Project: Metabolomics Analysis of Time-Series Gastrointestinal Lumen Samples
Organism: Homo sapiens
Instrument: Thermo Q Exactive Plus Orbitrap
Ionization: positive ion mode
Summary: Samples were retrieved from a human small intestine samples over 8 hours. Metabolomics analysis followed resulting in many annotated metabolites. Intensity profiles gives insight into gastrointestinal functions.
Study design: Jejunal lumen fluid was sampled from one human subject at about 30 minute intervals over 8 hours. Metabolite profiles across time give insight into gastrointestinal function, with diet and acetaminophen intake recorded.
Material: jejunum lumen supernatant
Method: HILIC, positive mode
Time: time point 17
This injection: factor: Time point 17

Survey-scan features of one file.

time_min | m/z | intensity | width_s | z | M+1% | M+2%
7.54 | 133.0321 | 8.2e5 | 3 | - | - | -
7.54 | 475.2563 | 4.9e5 | 4 | 1 | 30 | -
7.54 | 378.9884 | 4.0e5 | 3 | - | - | -
7.54 | 74.1081 | 3.8e5 | 9 | - | - | -
7.54 | 186.0766 | 2.9e5 | 4 | - | - | -
7.54 | 104.0531 | 2.8e5 | 3 | - | - | -
7.54 | 112.1033 | 2.7e5 | 2 | - | - | -
7.54 | 139.0524 | 2.5e5 | 3 | - | - | -
7.55 | 279.1347 | 6.7e5 | 8 | 1 | 15 | -
7.55 | 141.0823 | 6.6e5 | 2 | - | - | -
7.55 | 157.1027 | 4.7e5 | 3 | - | - | -
7.55 | 160.0373 | 2.5e5 | 5 | - | - | -
7.55 | 132.1022 | 2.5e5 | 9 | - | - | -
7.56 | 88.0759 | 2.1e6 | 16 | - | - | -
7.56 | 708.4308 | 1.2e6 | 5 | 1 | 41 | 8
7.56 | 202.0731 | 2.2e5 | 3 | - | - | -
7.56 | 730.4125 | 5.7e5 | 3 | 1 | 44 | -
7.56 | 298.1154 | 4.0e5 | 3 | - | - | -
7.56 | 684.4014 | 2.9e5 | 3 | 2 | 68 | -
7.56 | 267.1348 | 2.3e5 | 3 | - | - | -
7.56 | 301.1168 | 2.0e5 | 8 | - | - | -
7.57 | 683.8547 | 5.1e5 | 2 | 2 | 72 | -
7.57 | 237.1241 | 4.0e5 | 2 | - | - | -
7.57 | 214.0345 | 3.9e5 | 4 | - | - | -
7.57 | 694.8458 | 3.4e5 | 3 | 2 | 55 | -
7.58 | 661.8730 | 2.2e6 | 3 | 2 | 76 | -
7.58 | 244.0799 | 2.2e6 | 3 | - | - | -
7.58 | 672.8640 | 9.5e5 | 3 | 2 | 82 | -
7.59 | 70.0653 | 1.0e6 | 13 | - | - | -
7.60 | 118.0654 | 1.7e6 | 7 | - | - | -
7.61 | 117.1389 | 5.4e5 | 30 | - | - | -
7.62 | 255.0983 | 6.1e5 | 3 | - | - | -
7.63 | 214.1445 | 2.9e5 | 13 | - | - | -
7.65 | 90.9769 | 4.8e5 | 5 | - | - | -
7.65 | 214.1500 | 3.6e5 | 2 | - | - | -
7.65 | 80.9481 | 2.1e5 | 13 | - | - | -
7.66 | 116.1075 | 9.5e5 | 2 | - | - | -
7.68 | 194.1181 | 2.0e6 | 16 | - | - | -
7.68 | 70.0653 | 1.4e6 | 5 | - | - | -
7.68 | 248.1499 | 9.8e5 | 3 | 1 | 14 | -
7.68 | 100.1123 | 5.7e5 | 4 | - | - | -
7.69 | 72.0810 | 9.8e5 | 4 | - | - | -
7.69 | 135.1019 | 5.6e5 | 82 | - | - | -
7.70 | 315.0394 | 8.8e5 | 3 | 1 | 12 | -
7.70 | 337.0213 | 4.0e5 | 3 | 1 | 16 | -
7.70 | 140.0168 | 2.2e5 | 3 | - | - | -
7.71 | 207.0593 | 6.1e5 | 3 | 1 | 6 | -
7.72 | 286.1769 | 4.3e5 | 4 | 1 | 16 | -
7.73 | 115.1233 | 2.0e6 | 17 | - | - | -
7.73 | 102.1280 | 1.6e6 | 37 | - | - | -
7.73 | 118.0654 | 1.6e6 | 5 | - | - | -
7.73 | 117.1389 | 8.6e5 | 7 | 1 | 8 | -
7.73 | 158.0676 | 2.5e5 | 16 | - | - | -
7.74 | 69.0450 | 2.2e5 | 13 | - | - | -
7.75 | 710.4103 | 6.6e5 | 4 | 1 | 40 | 11
7.75 | 383.2299 | 2.3e5 | 7 | - | - | -
7.76 | 72.0810 | 1.0e6 | 5 | - | - | -
7.76 | 88.1123 | 7.7e5 | 45 | - | - | -
7.77 | 70.0654 | 2.5e6 | 5 | - | - | -
7.77 | 88.0760 | 1.8e6 | 4 | - | - | -
7.77 | 180.0496 | 1.1e6 | 11 | - | - | -
7.77 | 312.1926 | 6.8e5 | 9 | 1 | 16 | -
7.77 | 203.1395 | 6.1e5 | 9 | 1 | 5 | -
7.77 | 156.1499 | 5.0e5 | 33 | - | - | -
7.77 | 226.0459 | 4.2e5 | 4 | - | - | -
7.77 | 160.0972 | 2.2e5 | 2 | - | - | -
7.77 | 216.9234 | 2.1e5 | 5 | - | - | -
7.78 | 215.1395 | 2.3e6 | 4 | 1 | 11 | -
7.78 | 158.9645 | 9.6e5 | 2 | - | - | -
7.79 | 118.0654 | 1.4e6 | 6 | - | - | -
7.79 | 146.1179 | 1.4e6 | 1 | - | - | -
7.79 | 182.0818 | 5.7e5 | 12 | - | - | -
7.79 | 146.0928 | 2.3e5 | 3 | - | - | -
7.80 | 70.0653 | 2.5e6 | 7 | - | - | -
7.80 | 64.0161 | 9.5e5 | 2 | - | - | -
7.80 | 427.2562 | 3.7e5 | 8 | - | - | -
7.80 | 233.1503 | 2.6e5 | 10 | - | - | -
7.81 | 102.1280 | 1.8e6 | 8 | - | - | -
7.81 | 114.1110 | 2.6e5 | 13 | - | - | -
7.83 | 140.0686 | 4.7e5 | 15 | - | - | -
7.84 | 77.1092 | 8.2e5 | 9 | - | - | -
7.84 | 185.1153 | 2.4e5 | 8 | - | - | -
7.85 | 170.1007 | 1.7e6 | 8 | - | - | -
7.85 | 72.0810 | 1.5e6 | 4 | - | - | -
7.85 | 122.1086 | 1.2e6 | 10 | - | - | -
7.85 | 167.0788 | 5.7e5 | 6 | - | - | -
7.85 | 189.1240 | 5.4e5 | 9 | - | - | -
7.85 | 272.1611 | 4.9e5 | 9 | - | - | -
7.85 | 160.0348 | 3.6e5 | 5 | - | - | -
7.85 | 252.0824 | 3.1e5 | 5 | - | - | -
7.85 | 246.1456 | 2.8e5 | 7 | - | - | -
7.85 | 238.0883 | 2.8e5 | 6 | - | - | -
7.85 | 163.1099 | 2.1e5 | 9 | - | - | -
7.85 | 294.9397 | 2.0e6 | 6 | 1 | 7 | -
7.85 | 566.8901 | 9.5e5 | 11 | - | - | -
7.85 | 127.1402 | 4.8e5 | 10 | - | - | -
7.85 | 298.0258 | 2.3e5 | 10 | - | - | -
7.85 | 238.0682 | 2.2e5 | 5 | - | - | -
7.85 | 166.1287 | 2.0e5 | 8 | - | - | -
7.86 | 362.9272 | 2.5e6 | 9 | 1 | 6 | -
7.86 | 64.0161 | 2.3e6 | 3 | 1 | 2 | -
7.87 | 220.1678 | 2.5e5 | 7 | - | - | -
7.87 | 255.1012 | 2.3e5 | 5 | - | - | -
7.87 | 304.0597 | 2.2e5 | 7 | - | - | -
7.88 | 64.0161 | 2.1e6 | 5 | - | - | -
7.88 | 430.9148 | 2.0e6 | 11 | 1 | 8 | 2
7.88 | 498.9024 | 1.2e6 | 11 | - | - | -
7.88 | 214.1456 | 4.9e5 | 10 | - | - | -
7.88 | 218.1520 | 3.9e5 | 9 | - | - | -
7.88 | 173.0789 | 3.1e5 | 11 | - | - | -
7.88 | 743.3253 | 2.3e5 | 5 | 2 | 104 | -
7.88 | 872.8331 | 2.1e5 | 8 | - | - | -
7.88 | 88.0759 | 2.0e6 | 2 | - | - | -
7.88 | 702.8652 | 6.8e5 | 10 | - | - | -
7.88 | 770.8526 | 5.6e5 | 10 | - | - | -
7.88 | 838.8407 | 5.4e5 | 9 | - | - | -
7.88 | 736.8580 | 3.5e5 | 6 | - | - | -
7.88 | 668.8716 | 3.3e5 | 5 | - | - | -
7.88 | 125.1305 | 2.7e5 | 9 | - | - | -
7.88 | 804.8460 | 2.6e5 | 9 | 2 | 51 | -
7.88 | 687.3499 | 2.2e5 | 4 | 2 | 63 | -
7.88 | 345.1302 | 2.1e5 | 9 | - | - | -
7.89 | 214.0355 | 3.8e5 | 4 | - | - | -
7.89 | 162.0769 | 2.0e5 | 6 | - | - | -
7.90 | 709.3310 | 2.3e5 | 4 | 2 | 88 | -
7.91 | 118.0654 | 2.0e6 | 6 | - | - | -
7.91 | 144.1023 | 1.2e6 | 3 | - | - | -
7.91 | 634.8778 | 7.8e5 | 11 | - | - | -
7.91 | 306.0759 | 7.4e5 | 9 | - | - | -
7.91 | 219.1344 | 4.1e5 | 8 | - | - | -
7.91 | 349.1114 | 3.3e5 | 3 | - | - | -
7.91 | 676.3591 | 3.0e5 | 4 | 2 | 66 | -
7.91 | 72.0810 | 1.6e6 | 3 | - | - | -
7.92 | 88.0760 | 2.0e6 | 2 | - | - | -
7.92 | 262.1293 | 2.5e5 | 2 | - | - | -
7.92 | 283.1272 | 2.1e5 | 3 | - | - | -
7.93 | 277.0902 | 2.6e6 | 5 | 1 | 11 | -
7.93 | 70.0653 | 2.3e6 | 4 | - | - | -
7.93 | 116.1073 | 2.0e6 | 17 | - | - | -
7.93 | 261.1452 | 7.2e5 | 3 | 1 | 7 | -
7.93 | 214.0329 | 5.0e5 | 24 | 1 | 8 | -
7.94 | 214.0711 | 2.3e5 | 9 | - | - | -
7.94 | 357.2142 | 5.7e5 | 3 | 1 | 11 | -
7.94 | 233.0638 | 2.9e5 | 5 | - | - | -
7.94 | 281.1138 | 2.1e5 | 2 | - | - | -
7.95 | 100.1123 | 9.3e5 | 17 | - | - | -
7.96 | 259.0932 | 2.1e6 | 3 | 1 | 11 | -
7.96 | 428.2514 | 2.0e6 | 3 | 1 | 20 | -
7.96 | 114.0916 | 1.2e6 | 13 | 1 | 9 | -
7.96 | 281.0751 | 3.1e5 | 2 | - | - | -
7.98 | 115.1233 | 2.2e6 | 12 | - | - | -
7.98 | 332.1824 | 3.6e5 | 4 | - | - | -
7.98 | 428.9979 | 2.6e5 | 2 | - | - | -
7.98 | 118.1229 | 2.5e5 | 19 | - | - | -
7.98 | 496.9857 | 2.2e5 | 2 | - | - | -
7.98 | 117.1389 | 1.0e6 | 19 | - | - | -
7.98 | 122.0967 | 6.2e5 | 8 | - | - | -
7.98 | 98.0967 | 5.3e5 | 33 | - | - | -
7.98 | 425.2519 | 2.5e5 | 5 | - | - | -
7.98 | 104.9926 | 2.5e5 | 4 | - | - | -
7.98 | 442.2669 | 2.3e5 | 3 | - | - | -
7.98 | 361.0104 | 2.2e5 | 4 | - | - | -
7.98 | 472.2155 | 2.2e5 | 2 | - | - | -
7.98 | 293.0228 | 2.1e5 | 3 | - | - | -
7.99 | 225.0352 | 1.1e6 | 3 | - | - | -
7.99 | 271.0408 | 1.0e6 | 3 | - | - | -
7.99 | 742.3798 | 5.1e5 | 3 | 2 | 95 | -
7.99 | 97.0763 | 2.8e5 | 14 | - | - | -
7.99 | 146.0815 | 2.8e5 | 3 | - | - | -
7.99 | 244.0801 | 2.2e5 | 4 | - | - | -
7.99 | 709.4068 | 2.0e5 | 6 | - | - | -
8.00 | 115.1233 | 2.3e6 | 3 | 1 | 9 | -
8.00 | 182.1657 | 2.0e6 | 19 | 1 | 13 | -
8.00 | 219.0272 | 9.6e5 | 3 | - | - | -
8.00 | 96.0810 | 5.7e5 | 35 | - | - | -
8.00 | 198.0978 | 4.2e5 | 3 | - | - | -
8.00 | 437.1515 | 2.2e5 | 2 | - | - | -
8.01 | 88.0759 | 2.4e6 | 6 | - | - | -
8.01 | 141.1390 | 1.8e6 | 13 | - | - | -
8.01 | 145.1703 | 1.7e6 | 30 | - | - | -
8.01 | 167.1547 | 1.1e6 | 62 | 1 | 11 | -
8.01 | 134.1179 | 8.3e5 | 48 | - | - | -
8.01 | 143.1546 | 6.3e5 | 42 | - | - | -
8.01 | 670.2943 | 3.6e5 | 2 | 2 | 40 | -
8.01 | 243.0961 | 2.1e5 | 4 | - | - | -
8.01 | 144.1387 | 3.0e5 | 49 | - | - | -
8.02 | 118.0654 | 2.3e6 | 13 | - | - | -
8.02 | 488.2516 | 9.8e5 | 7 | 1 | 28 | -
8.02 | 219.1344 | 6.2e5 | 3 | - | - | -
8.02 | 235.1060 | 5.7e5 | 5 | 1 | 16 | -
8.02 | 585.3258 | 2.6e5 | 9 | - | - | -
8.03 | 320.1826 | 3.3e5 | 2 | - | - | -
8.04 | 406.1331 | 2.0e6 | 3 | 1 | 16 | -
8.04 | 247.1297 | 5.3e5 | 2 | - | - | -
8.04 | 122.0815 | 2.3e5 | 4 | - | - | -
8.04 | 552.2677 | 2.2e5 | 2 | - | - | -
8.05 | 88.0759 | 2.5e6 | 15 | - | - | -
8.05 | 118.0865 | 2.0e6 | 7 | - | - | -
8.05 | 261.1452 | 1.3e6 | 3 | 1 | 11 | -
8.05 | 140.1267 | 5.4e5 | 21 | - | - | -
8.05 | 510.2334 | 3.5e5 | 4 | 1 | 28 | -
8.05 | 690.3454 | 2.9e5 | 4 | 1 | 41 | -
8.05 | 209.0903 | 2.7e5 | 2 | - | - | -
8.05 | 283.1273 | 2.4e5 | 4 | - | - | -
8.05 | 259.1482 | 1.6e6 | 48 | - | - | -
8.05 | 77.0388 | 1.6e6 | 38 | 1 | 8 | -
8.05 | 668.3634 | 1.3e6 | 4 | 1 | 39 | -
8.05 | 214.1471 | 6.1e5 | 20 | 1 | 13 | -
8.05 | 114.1110 | 4.3e5 | 39 | - | - | -
8.05 | 344.1825 | 4.3e5 | 2 | - | - | -
8.05 | 112.0953 | 4.2e5 | 35 | - | - | -
8.05 | 294.1456 | 3.2e5 | 3 | - | - | -
8.05 | 212.2127 | 2.5e5 | 20 | - | - | -
8.05 | 117.1106 | 2.0e5 | 15 | - | - | -
8.06 | 72.0810 | 2.0e6 | 10 | - | - | -
8.06 | 706.3249 | 3.3e5 | 6 | 1 | 36 | -
8.08 | 304.1511 | 1.9e6 | 3 | 1 | 15 | -
8.08 | 326.1331 | 5.7e5 | 2 | - | - | -
8.08 | 258.1456 | 2.8e5 | 3 | - | - | -
8.09 | 214.1023 | 9.4e5 | 42 | - | - | -
8.09 | 100.1123 | 8.8e5 | 12 | - | - | -
8.09 | 175.1082 | 5.4e5 | 5 | - | - | -
8.09 | 348.1152 | 2.8e5 | 2 | - | - | -
8.09 | 431.3852 | 2.5e5 | 11 | - | - | -
8.09 | 388.1965 | 2.3e5 | 6 | - | - | -
8.09 | 210.1972 | 1.9e6 | 18 | 1 | 14 | -
8.09 | 184.1814 | 1.8e6 | 39 | 1 | 13 | -
8.09 | 70.0654 | 1.8e6 | 4 | - | - | -
8.09 | 114.0917 | 1.5e6 | 31 | - | - | -
8.09 | 642.3475 | 6.1e5 | 3 | 1 | 26 | -
8.09 | 157.1340 | 2.9e5 | 21 | - | - | -
8.09 | 214.1092 | 2.3e5 | 11 | - | - | -
8.10 | 115.1233 | 2.1e6 | 25 | - | - | -
8.10 | 185.1654 | 4.8e5 | 26 | - | - | -
8.10 | 361.2091 | 2.8e5 | 3 | - | - | -
8.10 | 159.1496 | 2.1e5 | 16 | - | - | -
8.11 | 214.0308 | 5.1e5 | 16 | - | - | -
8.11 | 247.1405 | 3.6e5 | 3 | - | - | -
8.11 | 214.1440 | 2.9e5 | 3 | - | - | -
8.12 | 102.1280 | 2.3e6 | 49 | - | - | -
8.12 | 141.1390 | 1.8e6 | 27 | - | - | -
8.12 | 260.1613 | 8.9e5 | 2 | 1 | 11 | -
8.12 | 307.1007 | 4.4e5 | 4 | - | - | -
8.12 | 276.1563 | 4.2e5 | 4 | - | - | -
8.12 | 169.1704 | 3.9e5 | 78 | - | - | -
8.12 | 282.1431 | 3.1e5 | 2 | - | - | -
8.12 | 372.1875 | 2.0e5 | 2 | - | - | -
8.13 | 261.1452 | 5.8e5 | 3 | - | - | -
8.15 | 116.1073 | 2.3e6 | 5 | - | - | -
8.15 | 753.3494 | 3.5e5 | 8 | 2 | 50 | -
8.15 | 318.1669 | 2.7e5 | 5 | - | - | -
8.15 | 279.1382 | 2.0e5 | 3 | - | - | -
8.16 | 75.0999 | 2.5e6 | 6 | - | - | -
8.16 | 219.1344 | 7.7e5 | 3 | 1 | 11 | -
8.16 | 214.1498 | 4.8e5 | 4 | - | - | -
8.16 | 265.1223 | 3.9e5 | 5 | - | - | -
8.16 | 320.1824 | 3.7e5 | 3 | 1 | 8 | -
8.16 | 376.1547 | 2.8e5 | 5 | - | - | -
8.16 | 447.2464 | 2.3e5 | 2 | - | - | -
8.17 | 728.3887 | 4.9e5 | 5 | 2 | 89 | -
8.17 | 405.2353 | 4.4e5 | 3 | - | - | -
8.17 | 234.1094 | 3.7e5 | 4 | - | - | -
8.18 | 856.4436 | 6.9e5 | 3 | 1 | 50 | -
8.18 | 176.0412 | 6.1e5 | 3 | - | - | -
8.18 | 742.4018 | 5.0e5 | 5 | 2 | 74 | -
8.18 | 90.0916 | 3.4e5 | 16 | - | - | -
8.19 | 136.0485 | 2.3e6 | 4 | 1 | 3 | -
8.19 | 77.0387 | 1.4e6 | 9 | - | - | -
8.19 | 90.0552 | 1.4e6 | 1 | - | - | -
8.19 | 94.0797 | 8.8e5 | 1 | - | - | -
8.19 | 288.1479 | 8.1e5 | 2 | - | - | -
8.19 | 139.0672 | 4.1e5 | 3 | - | - | -
8.19 | 416.1988 | 3.0e5 | 2 | - | - | -
8.19 | 307.1112 | 2.9e5 | 2 | - | - | -
8.19 | 818.3831 | 2.1e5 | 3 | 2 | 96 | -
8.20 | 118.0865 | 2.0e6 | 19 | - | - | -
8.20 | 285.1289 | 2.0e6 | 3 | 1 | 9 | -
8.20 | 133.0741 | 1.6e6 | 3 | - | - | -
8.20 | 157.0780 | 1.2e6 | 4 | - | - | -
8.20 | 246.1456 | 6.0e5 | 6 | - | - | -
8.20 | 269.1847 | 4.6e5 | 2 | - | - | -
8.20 | 114.0665 | 4.0e5 | 3 | - | - | -
8.20 | 74.1081 | 4.0e5 | 10 | - | - | -
8.20 | 136.0931 | 3.3e5 | 3 | - | - | -
8.20 | 807.3916 | 2.2e5 | 2 | 2 | 75 | -
8.20 | 118.0654 | 2.1e6 | 7 | - | - | -
8.20 | 134.0814 | 6.2e5 | 3 | - | - | -
8.20 | 752.8480 | 4.5e5 | 7 | - | - | -
8.20 | 489.2564 | 3.2e5 | 3 | - | - | -
8.20 | 303.1460 | 2.7e5 | 5 | - | - | -
8.21 | 445.2419 | 1.3e6 | 3 | 1 | 21 | -
8.21 | 217.1300 | 1.2e6 | 2 | - | - | -
8.21 | 730.8664 | 1.1e6 | 3 | 2 | 106 | -
8.21 | 132.0819 | 9.7e5 | 3 | - | - | -
8.21 | 741.8577 | 7.3e5 | 3 | 2 | 63 | -
8.21 | 466.1659 | 3.6e5 | 2 | - | - | -
8.21 | 170.0331 | 2.7e5 | 4 | - | - | -
8.21 | 448.2605 | 2.3e5 | 2 | - | - | -
8.21 | 332.1825 | 2.3e5 | 4 | - | - | -
8.21 | 578.2291 | 2.2e5 | 2 | - | - | -
8.22 | 116.1073 | 1.8e6 | 21 | - | - | -
8.22 | 260.1613 | 1.6e6 | 3 | 1 | 10 | -
8.22 | 558.1703 | 9.9e5 | 3 | 1 | 27 | -
8.22 | 138.0442 | 4.9e5 | 2 | - | - | -
8.22 | 580.1521 | 3.6e5 | 3 | - | - | -
8.22 | 447.1596 | 3.1e5 | 3 | - | - | -
8.22 | 752.9236 | 2.7e5 | 4 | 2 | 97 | -
8.22 | 388.1968 | 2.2e5 | 3 | - | - | -
8.23 | 440.2515 | 2.4e6 | 3 | 1 | 20 | -
8.23 | 335.0958 | 1.5e6 | 3 | 1 | 11 | -
8.23 | 205.1188 | 1.5e6 | 3 | 1 | 12 | -
8.23 | 462.2335 | 1.2e6 | 3 | 1 | 21 | -
8.23 | 227.1009 | 1.1e6 | 2 | 1 | 11 | -
8.23 | 282.1432 | 9.2e5 | 2 | - | - | -
8.23 | 187.1082 | 7.4e5 | 7 | - | - | -
8.23 | 597.2661 | 5.0e5 | 8 | - | - | -
8.23 | 349.1116 | 3.2e5 | 3 | - | - | -
8.24 | 652.3684 | 1.7e6 | 8 | - | - | -
8.24 | 198.0879 | 4.8e5 | 3 | - | - | -
8.24 | 336.1540 | 4.7e5 | 5 | - | - | -
8.24 | 137.0380 | 4.0e5 | 5 | - | - | -
8.24 | 696.3321 | 3.2e5 | 4 | - | - | -
8.24 | 247.0933 | 2.5e5 | 2 | - | - | -
8.24 | 228.1967 | 2.4e5 | 5 | - | - | -
8.24 | 436.2177 | 2.3e5 | 2 | - | - | -
8.24 | 254.1119 | 2.2e6 | 3 | 1 | 8 | -
8.24 | 232.1299 | 1.5e6 | 3 | - | - | -
8.24 | 209.0903 | 3.9e5 | 4 | - | - | -
8.24 | 268.1275 | 2.6e5 | 5 | - | - | -
8.25 | 135.1018 | 4.0e5 | 4 | - | - | -
8.26 | 122.0967 | 7.8e5 | 15 | - | - | -
8.26 | 291.1436 | 3.1e5 | 3 | - | - | -
8.26 | 812.4532 | 2.8e5 | 2 | 1 | 33 | -
8.27 | 72.0810 | 1.5e6 | 7 | 1 | 9 | 24
8.27 | 70.0653 | 8.5e5 | 2 | - | - | -
8.27 | 834.4354 | 3.5e5 | 3 | 1 | 39 | -
8.28 | 75.0999 | 2.1e6 | 4 | 1 | 2 | -
8.28 | 674.3502 | 1.5e6 | 6 | 1 | 35 | 9
8.28 | 269.1116 | 1.5e6 | 3 | 1 | 12 | -
8.28 | 229.1189 | 1.3e6 | 2 | 1 | 10 | -
8.28 | 653.3714 | 6.7e5 | 8 | 1 | 22 | -
8.28 | 452.2128 | 3.8e5 | 6 | - | - | -
8.28 | 291.0936 | 3.4e5 | 3 | - | - | -
8.28 | 575.2840 | 1.2e6 | 12 | 1 | 31 | 9
8.29 | 281.1139 | 3.7e5 | 3 | - | - | -
8.30 | 122.0967 | 7.9e5 | 8 | - | - | -
8.30 | 545.2942 | 5.0e5 | 2 | 1 | 30 | -
8.30 | 320.1827 | 2.2e5 | 3 | - | - | -
8.31 | 260.1519 | 2.5e5 | 46 | - | - | -
8.32 | 344.1825 | 2.5e5 | 5 | - | - | -
8.33 | 118.0615 | 1.3e6 | 1 | - | - | -
8.33 | 83.0605 | 1.0e6 | 5 | 1 | 8 | -
8.33 | 135.1019 | 5.4e5 | 9 | - | - | -
8.33 | 156.9641 | 3.7e5 | 5 | - | - | -
8.33 | 445.2303 | 2.3e5 | 3 | - | - | -
8.34 | 118.0654 | 2.3e6 | 11 | - | - | -
8.35 | 306.1668 | 4.7e5 | 3 | - | - | -
8.35 | 173.0303 | 2.3e5 | 2 | - | - | -
8.35 | 151.0482 | 2.3e5 | 2 | - | - | -
8.36 | 298.1506 | 5.3e5 | 2 | - | - | -
8.36 | 318.1669 | 3.0e5 | 3 | - | - | -
8.36 | 195.1580 | 2.1e5 | 29 | - | - | -
8.37 | 429.2090 | 1.2e6 | 3 | 1 | 21 | -
8.37 | 512.2101 | 1.2e6 | 2 | 1 | 15 | -
8.37 | 275.0745 | 1.2e6 | 2 | 1 | 16 | -
8.37 | 246.1456 | 6.6e5 | 3 | 1 | 7 | -
8.37 | 436.2177 | 2.9e5 | 3 | - | - | -
8.37 | 428.1884 | 2.9e5 | 2 | - | - | -
8.37 | 268.1276 | 2.5e5 | 3 | - | - | -
8.37 | 546.2784 | 2.4e5 | 3 | - | - | -
8.37 | 431.3853 | 2.4e5 | 27 | - | - | -
8.37 | 362.1931 | 2.2e5 | 2 | - | - | -
8.37 | 83.0606 | 1.3e6 | 12 | - | - | -
8.37 | 384.1510 | 1.0e6 | 4 | 1 | 14 | -
8.37 | 102.0552 | 9.1e5 | 1 | 1 | 5 | -
8.37 | 290.1719 | 9.0e5 | 3 | 1 | 16 | -
8.37 | 789.2767 | 4.3e5 | 3 | 1 | 48 | -
8.37 | 422.1069 | 4.2e5 | 4 | 1 | 23 | -
8.37 | 239.1009 | 3.6e5 | 11 | - | - | -
8.37 | 347.1936 | 2.2e5 | 6 | - | - | -
8.38 | 312.1540 | 5.1e5 | 3 | - | - | -
8.38 | 224.1136 | 3.2e5 | 7 | - | - | -
8.39 | 335.0957 | 1.8e6 | 4 | 1 | 12 | -
8.39 | 102.0552 | 1.3e6 | 2 | 1 | 3 | -
8.39 | 164.0298 | 8.2e5 | 5 | - | - | -
8.39 | 95.0606 | 7.6e5 | 4 | - | - | -
8.39 | 74.0603 | 7.5e5 | 4 | - | - | -
8.39 | 459.2460 | 6.7e5 | 4 | 1 | 21 | -
8.39 | 481.2280 | 5.1e5 | 3 | 1 | 31 | -
8.39 | 343.1985 | 5.0e5 | 6 | 1 | 18 | -
8.39 | 519.2554 | 3.0e5 | 3 | - | - | -
8.39 | 503.2097 | 2.2e5 | 3 | - | - | -
8.39 | 124.0910 | 2.2e5 | 3 | - | - | -
8.40 | 489.2833 | 1.2e6 | 3 | 2 | 53 | -
8.40 | 173.0925 | 1.0e6 | 2 | 1 | 8 | -
8.40 | 203.1143 | 6.6e5 | 3 | - | - | -
8.40 | 329.1828 | 5.1e5 | 6 | 1 | 9 | -
8.40 | 527.2838 | 4.6e5 | 3 | 1 | 28 | -
8.40 | 107.0866 | 4.6e5 | 4 | - | - | -
8.40 | 79.0916 | 4.6e5 | 3 | - | - | -
